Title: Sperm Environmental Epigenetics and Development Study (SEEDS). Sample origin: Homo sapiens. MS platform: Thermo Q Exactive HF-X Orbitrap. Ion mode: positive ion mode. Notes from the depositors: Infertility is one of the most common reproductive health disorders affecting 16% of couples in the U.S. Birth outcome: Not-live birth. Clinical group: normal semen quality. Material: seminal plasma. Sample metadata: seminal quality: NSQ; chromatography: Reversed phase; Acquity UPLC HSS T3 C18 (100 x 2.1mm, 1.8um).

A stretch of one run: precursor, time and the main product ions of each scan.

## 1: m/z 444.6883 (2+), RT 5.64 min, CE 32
strong (>30%): 380.1902 434.7107 110.0711 87.0553 436.2042 371.1844
medium (5-30%): 88.0396 677.3537 72.0806 426.2811 84.0804 84.0439 438.8871 129.1019 435.6930 380.6886 186.1229 719.3703 435.2042 70.0655 433.5444 433.2068

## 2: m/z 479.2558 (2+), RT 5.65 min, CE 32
strong (>30%): 479.2575 110.0711 129.1028 84.0808 470.2504
medium (5-30%): 84.0444 120.0810 470.7552 72.0807 442.2570 70.0653 607.2899 396.7214 201.1238 195.0885 86.0965 203.1064 102.0552 600.3167 314.1486 74.0602 467.5670

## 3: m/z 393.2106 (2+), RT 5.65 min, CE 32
strong (>30%): 393.2078 72.0810
medium (5-30%): 110.0720 209.1297 304.1598 532.2784 403.2354 70.0651 84.0810 155.3694 581.2591 112.0884 436.6756 323.1274 188.4932 449.1621 74.1601 129.1033 92.1019

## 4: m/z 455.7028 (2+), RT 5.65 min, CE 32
strong (>30%): 156.0771 110.0713 455.7024
medium (5-30%): 86.0964 84.0810 88.0392 72.0811 84.0448 70.0653 201.1230 507.2529 449.2326 129.1023 382.1752 87.0557 391.1808 269.1623 449.5562 120.0807 315.1989 438.2074 446.6929

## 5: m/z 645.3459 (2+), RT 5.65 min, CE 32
strong (>30%): 645.3461 110.0716
medium (5-30%): 129.1024 185.1646 460.2855 101.0712 636.3288 636.8375 431.2780 147.0781 600.8209
weak (<5%): 637.3164 133.0612 130.0501 570.3234 156.0770 136.0759 748.3757 918.5325 748.6317 470.2441 244.0894

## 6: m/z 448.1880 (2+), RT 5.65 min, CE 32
strong (>30%): 110.0714 72.0809 84.0808 84.0443 86.0968
medium (5-30%): 129.1019 201.1250 74.0602 195.0890 187.1452 88.0397 101.0717 147.1150 526.5053 130.0662 136.0748 261.1552 526.7636 102.0561 70.0658 396.6863 167.0929

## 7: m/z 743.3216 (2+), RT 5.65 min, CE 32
strong (>30%): 110.0715 126.0548 201.1235 186.0764 138.0548 807.4039 144.0655 204.0860 807.0668 861.4221 132.1017 888.7964 861.0826 1108.5515
medium (5-30%): 807.7443 229.1189 861.7544 343.1610 245.1873 414.2006 129.1024 739.3828

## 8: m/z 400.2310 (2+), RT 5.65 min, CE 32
strong (>30%): 110.0713 72.0809 187.1064 492.7388 120.0805
medium (5-30%): 186.1266 285.1339 70.0654 493.2307 351.5031 184.5698 257.1397 142.1143 351.1784 292.8172 84.0439 141.1018 533.2437 96.5120 58.6742 96.8118 203.5760

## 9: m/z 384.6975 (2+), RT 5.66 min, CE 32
strong (>30%): 110.0713 86.0967
medium (5-30%): 252.0723 209.1384 72.0806 352.1635 237.1341 87.0552 69.0698 88.0396 84.0807 130.0653 380.4317 334.1503 164.1187 219.1266 201.1236 70.0651 380.6805 175.1188 421.7093 159.0906

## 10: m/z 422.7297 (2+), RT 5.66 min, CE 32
strong (>30%): 186.1236 72.0806 351.2370 631.3474 214.1184
medium (5-30%): 405.2835 169.0967 532.2737 403.2282 632.3502 141.1024 127.0862 88.0389 162.1303 350.2353 287.1385 333.2279 231.1217 437.9684 77.0289 136.1613

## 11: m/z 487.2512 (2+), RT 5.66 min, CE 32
strong (>30%): 186.1240 760.3836 72.0809 214.1183
medium (5-30%): 661.3148 532.2732 169.0973 141.1024 761.3864 127.0873 88.0393 84.0444 201.1247 229.1181 110.0716 313.1879 70.0654 84.0812 183.1138 129.1036
weak (<5%): 533.2761 433.2041

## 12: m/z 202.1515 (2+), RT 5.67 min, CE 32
strong (>30%): 72.0808 144.1093 137.1018 331.2390 158.1064 193.1473 314.2123 184.1413 55.0545
medium (5-30%): 172.1213 343.2742 140.5887 226.1239 189.0013 149.1017 174.0522 260.1646 193.6477 85.0648 95.0732 144.6122 164.1259
